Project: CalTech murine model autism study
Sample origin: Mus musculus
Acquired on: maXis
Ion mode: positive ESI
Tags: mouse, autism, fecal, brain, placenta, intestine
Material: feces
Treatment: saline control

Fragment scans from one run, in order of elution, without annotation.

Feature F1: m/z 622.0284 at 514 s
strong (>30%): 622.028
medium (5-30%): 120.085 191.180 287.954 321.236 322.271 323.100 323.269 331.947 393.973 559.314 582.193 619.365 619.445
weak (<5%): 185.955 247.005 247.936 301.279 311.985 397.304 477.982 504.115 524.458 545.217 561.297 577.292 577.328 618.342

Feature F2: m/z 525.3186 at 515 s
strong (>30%): 353.303
medium (5-30%): 155.009 173.019 354.308 489.301 507.304
weak (<5%): 95.082 97.100 98.984 109.102 125.132 341.303 355.326 463.313 490.288 508.306 523.345

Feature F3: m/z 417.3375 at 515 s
strong (>30%): 137.059 138.064 417.335
medium (5-30%): 81.071 109.097 111.102 129.101 145.102 151.103 164.080 177.083 235.281 248.822 255.219 276.095 293.279 297.255 322.231 331.219 332.040 338.085 380.228 387.756 387.814 396.206 399.338 404.077 414.322

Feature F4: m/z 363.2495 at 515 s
strong (>30%): 363.250
medium (5-30%): 83.086 149.105 189.038 221.086 223.009 235.134 241.085 281.248 298.679 322.276 323.279 324.697 333.123 333.188 343.192 346.131 346.229 346.959 361.230 361.282
weak (<5%): 109.089 137.061 138.103 141.977 181.128 190.910 262.919

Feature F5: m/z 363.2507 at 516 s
strong (>30%): 363.250
medium (5-30%): 81.033 97.067 109.102 123.051 130.998 134.098 140.063 149.025 156.084 167.078 198.833 204.987 207.015 240.076 263.230 279.921 318.127 322.268 352.769 361.239 361.310
weak (<5%): 137.063 152.057 165.008 207.221 285.928 320.831

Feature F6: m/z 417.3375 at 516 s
strong (>30%): 137.060 417.343
medium (5-30%): 107.086 123.049 151.075 171.116 176.083 177.072 179.040 183.089 187.112 187.152 241.139 254.121 257.179 307.115 312.902 334.091 355.218 359.238 373.158 383.259 387.224 391.037 398.127 399.307 401.234 415.234

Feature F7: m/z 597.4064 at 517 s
strong (>30%): 123.043 403.356 404.359 597.414
medium (5-30%): 85.103 99.038 139.150 147.039 178.126 229.045 271.022 273.101 317.221 322.110 366.076 377.146 393.360 421.372 423.285 427.366 435.777 457.478 462.258 468.369 495.312 543.366 561.981 595.250

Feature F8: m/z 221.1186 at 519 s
strong (>30%): 221.118
medium (5-30%): 79.056 91.055 99.988 105.070 116.969 123.081 130.999 149.012 151.017 157.057 158.971 167.021 171.009 175.025 175.085 176.026 183.004 185.034 191.072 192.171 195.120 199.113 201.167 208.126 211.121 214.965 218.960

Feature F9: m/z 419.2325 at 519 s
strong (>30%): 419.234
medium (5-30%): 117.069 121.100 137.064 151.078 160.074 172.923 173.136 177.108 183.040 183.107 202.121 294.129 305.164 305.282 318.156 319.141 322.163 330.135 335.184 337.194 345.155 361.327 363.173 363.252 391.235 417.250 417.337

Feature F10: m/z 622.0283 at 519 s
strong (>30%): 622.031
medium (5-30%): 98.066 189.133 214.114 245.936 247.932 263.067 331.960 398.252 398.762 436.126 437.337 539.998 619.369
weak (<5%): 147.045 201.013 204.994 243.139 267.938 269.077 274.948 287.056 311.111 353.948 375.039 449.096 508.161 620.405

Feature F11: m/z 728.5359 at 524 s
strong (>30%): 374.258 377.266
medium (5-30%): 243.143 337.204 374.759 375.263 378.269 551.397 551.899 552.399
weak (<5%): 131.001 149.011 197.120 206.124

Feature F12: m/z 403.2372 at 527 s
strong (>30%): 401.266 403.236
medium (5-30%): 174.090 188.106 202.121 228.138 373.191 388.212
weak (<5%): 146.086 173.085 177.109 189.111 198.086 213.115 216.137 228.113 229.138 266.149 274.110 311.235 319.139 333.147 345.157 348.183 359.176 374.193 386.214 387.210

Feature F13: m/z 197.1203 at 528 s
strong (>30%): 131.002 149.011 167.022 197.118
medium (5-30%): 79.052 81.062 85.063 86.973 91.055 91.082 95.086 96.085 99.078 100.987 109.100 112.993 114.026 123.115 134.992 142.999 163.137 172.951 172.984 175.150 189.160 192.114
weak (<5%): 119.084 168.028

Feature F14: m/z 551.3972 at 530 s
strong (>30%): 337.205 374.258 374.759
medium (5-30%): 149.012 197.119 206.124 375.260 551.397
weak (<5%): 81.070 131.001 243.143 263.235 319.196 337.270 338.207 355.214 393.232

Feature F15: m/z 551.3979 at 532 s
strong (>30%): 337.205 374.258 374.759
medium (5-30%): 131.002 149.012 197.120 206.126 319.194 355.215 375.260 551.398
weak (<5%): 167.023 243.147 263.235 337.270 338.207 376.260 393.227

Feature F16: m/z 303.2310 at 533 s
strong (>30%): 303.233
medium (5-30%): 84.070 93.067 97.062 107.083 109.098 119.086 121.087 121.101 123.119 124.123 133.096 137.132 145.104 149.133 161.125 167.108 175.154 189.157 195.147 197.131 225.164 257.194 285.222 291.185 300.190 301.210 301.295

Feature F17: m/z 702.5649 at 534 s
strong (>30%): 348.286 377.267
medium (5-30%): 349.291 378.267
weak (<5%): 317.059 350.295 355.251

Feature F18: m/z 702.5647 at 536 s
strong (>30%): 348.288 377.266
medium (5-30%): 317.063 347.251 349.291 378.270
weak (<5%): 93.073 117.117 207.009 229.157 242.826 270.061 275.058 295.234 317.167 321.236 335.183 350.296 355.228 372.235 375.010 379.274 414.304 427.271 483.313 539.294 662.460 700.310

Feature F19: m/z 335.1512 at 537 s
strong (>30%): 176.988 189.005 225.039 335.147
medium (5-30%): 131.000 140.987 144.998 153.023 166.994 170.996 174.992 180.969 185.004 187.008 197.017 199.020 201.006 203.018 207.065 227.032 227.059 243.065 251.053 267.088 279.085 282.089 333.148 333.236

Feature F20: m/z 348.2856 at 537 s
strong (>30%): 348.283
medium (5-30%): 78.028 95.084 115.994 123.109 123.979 125.131 126.021 133.104 135.126 137.099 137.122 160.995 203.012 236.080 243.078 279.911 291.158 294.169 303.182 303.242 304.921 305.129 305.243 317.177 332.031 336.223 346.219

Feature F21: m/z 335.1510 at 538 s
strong (>30%): 140.983 169.018 174.988 189.003 333.163 335.151
medium (5-30%): 154.995 158.080 159.002 162.969 176.989 179.012 181.028 185.010 190.997 206.122 211.028 225.035 229.044 239.055 243.027 243.063 273.202 281.083 286.182 316.345 333.138 333.272

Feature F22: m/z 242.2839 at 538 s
strong (>30%): 242.285
medium (5-30%): 95.083 97.102 112.991 135.116 155.973 159.966 161.884 163.152 166.193 173.076 178.107 186.070 194.904 203.049 206.198 217.080 218.014 223.025 223.205
weak (<5%): 85.104 127.954 188.067 205.194 212.928 227.023

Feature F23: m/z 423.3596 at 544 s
strong (>30%): 135.115 423.363
medium (5-30%): 106.074 111.082 119.083 121.103 123.113 137.130 139.890 153.130 155.014 159.118 163.116 183.118 190.085 191.151 202.164 215.181 228.095 229.192 269.223 292.116 357.114 358.238 359.222 360.189 377.148 386.374

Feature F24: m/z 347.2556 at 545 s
strong (>30%): 347.252
medium (5-30%): 99.984 127.107 163.148 189.167 266.841 267.880 269.935 280.910 294.162 298.187 304.285 306.822 326.138 329.198 335.185 341.243 345.298
weak (<5%): 114.980 292.920

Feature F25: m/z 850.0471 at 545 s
strong (>30%): 808.003 850.043
medium (5-30%): 175.990 359.951 431.937 543.956 563.960 675.976 809.013
weak (<5%): 87.044 236.958 244.129 270.136 290.992 299.871 381.256 465.244 469.366 635.970 676.981 693.992 807.607 807.867 808.940 810.009 821.820 835.335 846.545

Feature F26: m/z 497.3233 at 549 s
strong (>30%): 98.984 155.010 229.046 497.328
medium (5-30%): 83.086 97.102 173.019 230.048 331.216 423.296 479.270 495.340
weak (<5%): 81.072 86.104 113.134 119.085 137.002 137.062 161.118 282.919 325.315 331.077 370.245 389.336 455.245 467.341 484.044 488.298

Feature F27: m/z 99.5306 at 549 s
strong (>30%): 75.940 96.010 97.004 98.009

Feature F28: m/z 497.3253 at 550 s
strong (>30%): 155.009 173.020 229.046 497.323
medium (5-30%): 98.983 156.016 230.054 325.312 423.283 495.341
weak (<5%): 94.048 97.100 98.100 130.086 157.010 176.136 177.093 191.106 224.234 249.257 267.259 326.137 326.312 389.345 390.348 432.277 455.317 476.864

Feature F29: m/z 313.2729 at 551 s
strong (>30%): 313.268
medium (5-30%): 83.086 85.103 86.103 95.050 96.088 132.994 135.116 149.060 165.089 190.959 191.996 203.176 211.166 225.053 240.234 250.137 250.176 265.894 269.292 278.773 279.693 282.157 291.228 297.271 303.011 309.134 311.206

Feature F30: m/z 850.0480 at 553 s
strong (>30%): 808.002 850.042
medium (5-30%): 563.982 655.973 675.987 676.979 809.002
weak (<5%): 133.070 166.054 212.919 299.918 319.144 340.922 359.947 369.307 384.247 393.111 431.955 508.333 535.063 664.081 693.992 807.852 810.016 810.527 834.520 846.604 847.394

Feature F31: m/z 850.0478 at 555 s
strong (>30%): 808.000 850.045
medium (5-30%): 245.931 469.364 655.972 675.970 807.847 809.009
weak (<5%): 83.927 175.988 189.177 199.135 222.042 246.920 263.885 299.927 339.934 386.092 451.704 451.951 472.309 472.982 540.385 543.962 583.982 693.993 808.331 846.588

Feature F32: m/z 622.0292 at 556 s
strong (>30%): 622.025
medium (5-30%): 113.059 117.035 208.962 246.917 269.936 289.949 311.188 331.213 333.944 393.974 603.288 619.332 619.361 619.467
weak (<5%): 127.038 139.986 147.998 183.000 191.098 201.992 267.108 352.946 413.971 528.387 540.006 546.821 620.427

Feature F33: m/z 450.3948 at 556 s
strong (>30%): 137.061 389.342
medium (5-30%): 83.080 109.093 116.996 137.035 138.061 139.067 151.067 160.120 163.113 167.115 185.135 190.101 276.946 303.264 305.249 338.043 389.300 390.339 412.367 413.342 415.356 426.899 431.279 436.685 448.303 448.836

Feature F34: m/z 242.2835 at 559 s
strong (>30%): 242.282
medium (5-30%): 192.119 198.072 201.127 222.128 224.216 233.900
weak (<5%): 95.085 226.126

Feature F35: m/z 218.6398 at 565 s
strong (>30%): 149.013 167.023 207.132
medium (5-30%): 97.102 111.121 121.105 131.002 132.005 135.116 149.130 165.045 169.014 185.032 208.139 216.134 217.106
weak (<5%): 79.056 85.102 98.976 100.991 110.105 123.117 134.993 135.923 152.017 165.161 168.022 202.088

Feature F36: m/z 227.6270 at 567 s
strong (>30%): 83.085 90.973 93.064 107.083 111.123 113.095 117.976 135.990 139.962 149.011 149.130 161.969 164.964 164.990 166.980 174.981 181.973 184.985 189.992 204.971 206.089 209.181 215.053 216.115
medium (5-30%): 140.985 151.146 163.974 179.980

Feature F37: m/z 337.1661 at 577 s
strong (>30%): 189.004 337.166
medium (5-30%): 135.116 140.982 149.010 150.985 153.981 165.015 169.011 171.020 172.988 174.990 177.006 179.040 185.009 186.989 191.000 193.050 195.034 199.000 201.003 203.018 211.020 225.041 227.041 325.234 333.138 335.144

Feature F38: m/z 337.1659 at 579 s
strong (>30%): 97.994 171.029 179.008 183.029 185.013 189.001 191.000 193.022 209.061 209.086 212.876 213.005 229.041 239.054 251.169 259.137 260.144 260.171 261.117 261.169 267.093 277.212 290.191 292.190 295.043 295.193 303.701 331.046

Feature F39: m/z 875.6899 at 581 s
strong (>30%): 449.339 467.350
medium (5-30%): 427.357 428.360 450.344 468.351 875.693
weak (<5%): 184.070 451.339 467.266 469.357 490.368 553.247

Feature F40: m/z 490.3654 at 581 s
strong (>30%): 449.341 467.350 468.356
medium (5-30%): 121.101 175.145 195.009 213.162 219.167 252.172 287.252 376.218 409.350 410.352 427.327 427.368 428.352 447.856 450.339 453.089 453.270 455.333 464.469 473.857 475.856 484.543 484.858 485.358 487.866

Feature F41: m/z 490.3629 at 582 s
strong (>30%): 449.338 467.347
medium (5-30%): 131.087 140.143 189.161 201.161 260.168 409.345 427.353 428.365 449.280 450.342 451.340 468.354 473.853 474.343 476.356 485.347
weak (<5%): 93.066 193.170 205.154 241.071 243.176 455.335 457.366 469.979 473.341 484.879

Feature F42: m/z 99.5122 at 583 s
strong (>30%): 88.003 97.008
medium (5-30%): 75.934 96.991 97.995

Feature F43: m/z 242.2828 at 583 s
strong (>30%): 242.286
medium (5-30%): 85.102 95.012 116.968 152.970 159.966 178.956 186.133 190.996 200.097 207.887
weak (<5%): 139.075 225.130 228.898

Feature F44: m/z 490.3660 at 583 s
strong (>30%): 449.340 467.346
medium (5-30%): 133.102 147.117 163.143 173.132 189.154 201.171 291.195 368.789 409.356 427.354 428.363 445.756 450.350 451.333 455.302 455.340 455.850 458.348 466.496 468.349 469.397 472.281 475.819 485.359 487.336 488.773

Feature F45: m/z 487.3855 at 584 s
strong (>30%): 427.356 449.335 467.350 468.357 473.339 485.371
medium (5-30%): 118.927 137.136 147.116 153.088 175.149 215.176 331.106 368.792 371.153 391.333 409.349 425.996 428.363 439.155 454.197 455.833 468.699 473.850 484.363 484.398 485.322 487.383

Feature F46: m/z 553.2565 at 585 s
strong (>30%): 553.256
medium (5-30%): 419.180 527.993 528.511 536.994 540.002
weak (<5%): 109.102 117.052 119.959 133.973 158.987 247.936 294.130 313.165 400.324 447.238 458.398 497.460 506.231 517.268 518.991 523.991 527.953 528.972 530.706 540.358 547.334 550.632

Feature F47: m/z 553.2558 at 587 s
strong (>30%): 553.257
medium (5-30%): 95.009 115.964 133.975 177.126 195.101 202.132 214.036 227.930 404.969 527.990 528.495 536.798 536.999 537.996 539.504 551.269 551.300
weak (<5%): 74.938 119.075 132.974 233.191 419.184 426.292 433.951 483.998 485.351 535.486

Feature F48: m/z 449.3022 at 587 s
strong (>30%): 155.011 183.042 449.303
medium (5-30%): 95.084 98.984 127.015 135.116 149.135 177.097 184.048 201.050 305.282
weak (<5%): 83.082 109.101 111.018 111.116 129.067 137.131 149.091 153.034 165.089 255.104 323.286 326.218 403.274 429.355 447.217 447.355

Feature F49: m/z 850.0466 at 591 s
strong (>30%): 807.999
medium (5-30%): 245.937 543.949 563.978 675.979 807.886 807.940 809.002 850.052
weak (<5%): 175.986 182.961 227.083 236.963 247.935 259.955 329.215 377.068 413.065 438.290 530.332 649.458 655.969 693.952 693.984 698.866 731.389 761.014 824.575

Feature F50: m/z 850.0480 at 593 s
strong (>30%): 807.998 850.051
medium (5-30%): 245.937 675.983 809.001
weak (<5%): 95.084 175.997 184.078 188.870 220.957 221.196 245.016 261.150 304.925 383.844 399.130 471.957 479.997 528.380 534.019 577.256 583.948 583.975 635.962 693.988 705.135 780.503 846.453

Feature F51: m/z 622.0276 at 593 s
strong (>30%): 622.029
medium (5-30%): 99.082 135.125 167.010 226.972 243.944 247.933 250.911 277.970 289.948 306.941 309.948 356.954 455.987 477.988 490.852 536.257 537.221 540.009 601.552 619.357 620.379 620.516
weak (<5%): 133.098 269.995 330.158 585.108 619.558
